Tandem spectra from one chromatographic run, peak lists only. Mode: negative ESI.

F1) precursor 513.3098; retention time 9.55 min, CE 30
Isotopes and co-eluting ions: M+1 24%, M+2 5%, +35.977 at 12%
513.3096	999
202.0788	346
203.0865	182
339.1999	132
57.0353	53
135.9452	38
61.9883	37
96.9601	28
340.2041	21
137.9411	19
325.1856	16
240.1348	13
172.9571	12
80.9652	11
490.5786	11
311.1712	11

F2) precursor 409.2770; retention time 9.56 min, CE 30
202.0788	999
203.0861	413
409.2790	139
325.1839	99
391.2325	63
202.1022	57
135.9456	47
119.0172	41
198.1446	34
129.8828	33
358.3934	32

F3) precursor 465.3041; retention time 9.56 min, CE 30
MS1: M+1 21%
202.0788	999
203.0864	498
465.3023	203

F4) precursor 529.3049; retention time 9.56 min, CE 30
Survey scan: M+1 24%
202.0788	999
203.0862	462
529.3045	286
202.1021	52

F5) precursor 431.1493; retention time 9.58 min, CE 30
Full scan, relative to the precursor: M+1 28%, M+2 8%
202.0788	999
203.0861	585
202.0553	75
202.1018	65
80.9651	51
94.9808	50
165.0674	48
126.0558	41
267.1359	33

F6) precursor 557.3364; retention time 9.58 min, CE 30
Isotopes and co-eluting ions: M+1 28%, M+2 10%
557.3351	999
202.0788	330
203.0860	174
61.9271	42
473.2845	36
339.2007	34
135.9450	32
61.9884	31
96.9603	24
79.9571	23
325.1853	20
80.9654	12
334.2755	11
266.7859	11

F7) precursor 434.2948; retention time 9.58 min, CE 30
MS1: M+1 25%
202.0788	999
203.0865	550
434.2894	234
80.9652	46

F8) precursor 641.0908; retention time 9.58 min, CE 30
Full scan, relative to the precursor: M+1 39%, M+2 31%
202.0788	999
203.0865	519
114.0268	33

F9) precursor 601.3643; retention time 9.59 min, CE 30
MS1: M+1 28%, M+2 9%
601.3595	999
202.0788	401
203.0860	214
325.1845	70
339.2011	48
96.9602	43
135.9450	42
80.9653	33
202.0550	25
281.2518	17
355.4297	14
545.4847	14
302.2158	14
129.9066	13

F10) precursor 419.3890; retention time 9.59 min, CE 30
202.0788	999
203.0859	456
419.3879	193
319.2727	35
351.3600	34
379.3710	33
221.8741	32

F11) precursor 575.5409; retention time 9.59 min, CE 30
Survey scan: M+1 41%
202.0788	999
203.0859	524
281.2491	215
202.0553	57
556.3323	38
114.0659	32
379.0780	32
289.8844	31
201.0487	31
335.8156	30
82.1039	30

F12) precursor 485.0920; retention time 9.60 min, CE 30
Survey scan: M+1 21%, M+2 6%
202.0788	999
203.0863	539
224.0679	100
202.0553	65
144.0241	63
200.0500	56
97.0411	33

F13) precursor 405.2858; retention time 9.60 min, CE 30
202.0788	999
203.0865	487
80.9654	152
202.1023	65
77.9177	36
201.0746	34
53.9793	33

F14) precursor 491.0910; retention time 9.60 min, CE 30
202.0788	999
203.0863	455
377.2544	38

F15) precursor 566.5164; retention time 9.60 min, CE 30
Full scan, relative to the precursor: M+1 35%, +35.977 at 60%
202.0788	999
203.0864	503
566.5185	75
202.1022	64
339.1978	45
557.9282	42

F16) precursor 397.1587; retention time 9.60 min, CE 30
202.0788	999
203.0865	473
339.2003	194
61.9882	86
96.9600	76
397.1608	73
340.2021	41
206.0624	35
124.8825	33

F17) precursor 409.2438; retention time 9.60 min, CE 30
202.0788	999
203.0868	427
325.1839	152
391.2336	103
135.9452	87
119.0166	51

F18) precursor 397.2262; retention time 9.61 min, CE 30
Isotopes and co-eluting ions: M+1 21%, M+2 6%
397.2258	999
339.1994	162
202.0788	133
61.9883	73
203.0864	68
96.9600	51
340.2027	22
242.1037	16
351.3649	15
135.9451	11
59.0136	10
137.9414	10
311.1694	9
126.0564	7
80.9646	7
124.0773	7
83.0502	7
312.1720	7
157.0500	6
324.8283	5
224.0938	5
294.1426	5

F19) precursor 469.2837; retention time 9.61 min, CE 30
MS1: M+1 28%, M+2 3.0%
202.0788	999
469.2831	597
203.0861	446
202.1020	60
61.9885	35
397.8168	31

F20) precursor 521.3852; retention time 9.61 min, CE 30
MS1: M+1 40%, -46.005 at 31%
202.0788	999
203.0867	469
163.1128	89
202.1020	50
184.9386	38
477.4013	32

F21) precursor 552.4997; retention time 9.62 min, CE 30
202.0788	999
203.0862	534
261.2224	60
202.0551	52
552.5045	40
180.2263	36
317.7885	32

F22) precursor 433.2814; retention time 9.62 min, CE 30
202.0788	999
203.0863	577
80.9653	134
433.2751	50
71.9894	32

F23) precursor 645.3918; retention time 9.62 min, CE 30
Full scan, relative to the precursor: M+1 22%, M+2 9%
202.0788	999
203.0864	507
645.3859	230
339.1992	77
202.0552	56
627.5236	36
568.8206	30

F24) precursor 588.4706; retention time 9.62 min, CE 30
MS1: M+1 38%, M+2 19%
202.0788	999
203.0865	530
588.4672	151
202.0550	49

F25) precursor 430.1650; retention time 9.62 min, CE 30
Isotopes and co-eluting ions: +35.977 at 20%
202.0788	999
203.0861	508
201.0693	34

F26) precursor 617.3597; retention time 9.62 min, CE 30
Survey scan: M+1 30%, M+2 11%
202.0788	999
203.0860	501
617.3564	242
339.2014	37
202.1560	32
281.2596	31
378.6608	30

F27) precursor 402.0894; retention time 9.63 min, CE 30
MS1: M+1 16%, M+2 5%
402.0894	999
202.0788	833
96.9601	746
339.1990	668
360.0416	513
203.0861	424
196.0283	400
121.0295	204
342.0320	147
61.9885	118
313.0725	113
94.9809	103
79.9572	88
359.0345	82
384.0772	79
325.1875	76
314.0734	74
153.9817	74
80.9653	49
119.0169	43
146.0604	41
197.0936	38
126.0559	36
166.0618	35
194.0133	31
340.2057	30
135.9435	29
54.0312	28

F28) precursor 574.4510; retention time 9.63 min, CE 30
202.0788	999
203.0864	462
574.4540	118
202.1020	58
281.2491	46
201.0705	38
257.1806	31

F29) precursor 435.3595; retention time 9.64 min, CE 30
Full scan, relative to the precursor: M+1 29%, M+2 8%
202.0788	999
203.0855	526
435.3609	104
389.3534	99
417.3486	77
201.0708	46
198.0697	31

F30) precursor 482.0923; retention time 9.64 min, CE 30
202.0788	999
203.0859	459
202.0553	60
224.0675	52
201.0699	38
181.8229	35
339.2029	33
125.9185	30

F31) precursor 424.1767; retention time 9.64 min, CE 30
202.0788	999
203.0864	573
339.1993	163
61.9884	73
80.9653	64
202.1021	61
82.9612	57
201.0698	55
202.0551	50
202.9786	31

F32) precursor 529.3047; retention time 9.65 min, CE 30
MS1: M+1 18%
202.0788	999
203.0863	449
529.3056	240

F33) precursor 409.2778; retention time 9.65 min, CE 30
202.0788	999
203.0859	494
409.2789	218
325.1862	164
391.2352	85
135.9456	79
202.1023	61

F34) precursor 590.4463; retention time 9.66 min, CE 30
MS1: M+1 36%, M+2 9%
590.4462	999
202.0788	378
203.0859	186
325.1826	63
339.1997	48
350.2373	27
135.9455	27
311.1673	21
281.2486	20
202.0551	18
325.1378	13
137.9405	12
231.1851	12
80.9650	11

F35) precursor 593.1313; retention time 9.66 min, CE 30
202.0788	999
203.0862	490
121.0294	114
339.2005	93
209.0454	75
202.0552	57
325.1886	33

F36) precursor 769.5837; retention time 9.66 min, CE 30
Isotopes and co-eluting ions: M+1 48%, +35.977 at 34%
202.0788	999
203.0859	440
255.2334	75
295.2660	62
202.1015	54
201.0703	46
281.2466	31

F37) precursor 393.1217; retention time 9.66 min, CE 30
202.0788	999
203.0863	446
135.9456	42

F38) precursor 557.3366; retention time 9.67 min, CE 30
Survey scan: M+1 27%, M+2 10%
202.0788	999
203.0863	529
557.3329	307

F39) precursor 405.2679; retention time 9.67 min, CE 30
202.0788	999
203.0862	505
80.9654	75

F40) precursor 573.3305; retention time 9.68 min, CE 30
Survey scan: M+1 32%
573.3308	999
202.0788	739
203.0867	337
61.9885	56
325.1838	55
339.1995	50
96.9601	46
80.9649	29
135.9454	29
281.2490	27
217.0869	27
79.9572	25
137.9405	23

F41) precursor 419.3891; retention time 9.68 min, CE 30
202.0788	999
203.0864	448
419.3867	121
202.0554	57
202.1020	52
201.0710	51

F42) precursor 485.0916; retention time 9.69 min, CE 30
202.0788	999
203.0860	443
224.0683	103
202.0549	41
200.0500	36

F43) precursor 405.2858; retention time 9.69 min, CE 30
202.0788	999
203.0867	515
80.9654	106
202.1022	52

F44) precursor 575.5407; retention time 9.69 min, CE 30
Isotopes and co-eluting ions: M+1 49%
202.0788	999
203.0865	513
281.2475	148

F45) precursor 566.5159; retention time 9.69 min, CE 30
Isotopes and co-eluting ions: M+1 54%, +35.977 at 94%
202.0788	999
203.0863	513
566.5146	63
202.0553	57

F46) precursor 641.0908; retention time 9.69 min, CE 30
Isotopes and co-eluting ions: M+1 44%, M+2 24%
202.0788	999
203.0860	528

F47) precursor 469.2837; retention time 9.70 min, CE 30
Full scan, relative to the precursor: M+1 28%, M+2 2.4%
202.0788	999
469.2831	618
203.0862	466
61.9885	75
202.0550	55
434.3647	36
153.1073	33
88.9259	32

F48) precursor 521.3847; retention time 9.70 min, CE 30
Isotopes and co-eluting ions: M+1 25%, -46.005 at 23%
202.0788	999
203.0863	514
163.1129	126
70.0580	36
320.1709	36
105.9409	36
265.0655	35
261.2213	34
155.8954	32
184.9366	31

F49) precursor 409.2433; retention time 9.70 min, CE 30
202.0788	999
203.0855	519
325.1850	94
391.2360	93
135.9453	75
119.0171	46
392.2332	37
312.8870	37
263.7617	33

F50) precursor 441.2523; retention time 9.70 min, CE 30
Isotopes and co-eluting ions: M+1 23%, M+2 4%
441.2540	999
202.0788	209
203.0861	113
61.9884	48
96.9600	47
135.9452	28
340.2036	23
339.2017	19
268.1294	14
78.9190	14
202.1023	13
325.1882	9
291.0018	8
70.0296	7
128.0355	7

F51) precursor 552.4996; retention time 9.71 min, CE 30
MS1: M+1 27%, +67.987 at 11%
202.0788	999
203.0862	575
552.5016	76
261.2232	52
125.9109	36
82.9189	34

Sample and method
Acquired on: Thermo Orbitrap Exploris 120
Run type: pooled QC
This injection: material: Tumor cells; chromatography: HILIC; ACQUITY UPLC BEH Amide (150 x 2.1 mm, 1.7 μm)
Data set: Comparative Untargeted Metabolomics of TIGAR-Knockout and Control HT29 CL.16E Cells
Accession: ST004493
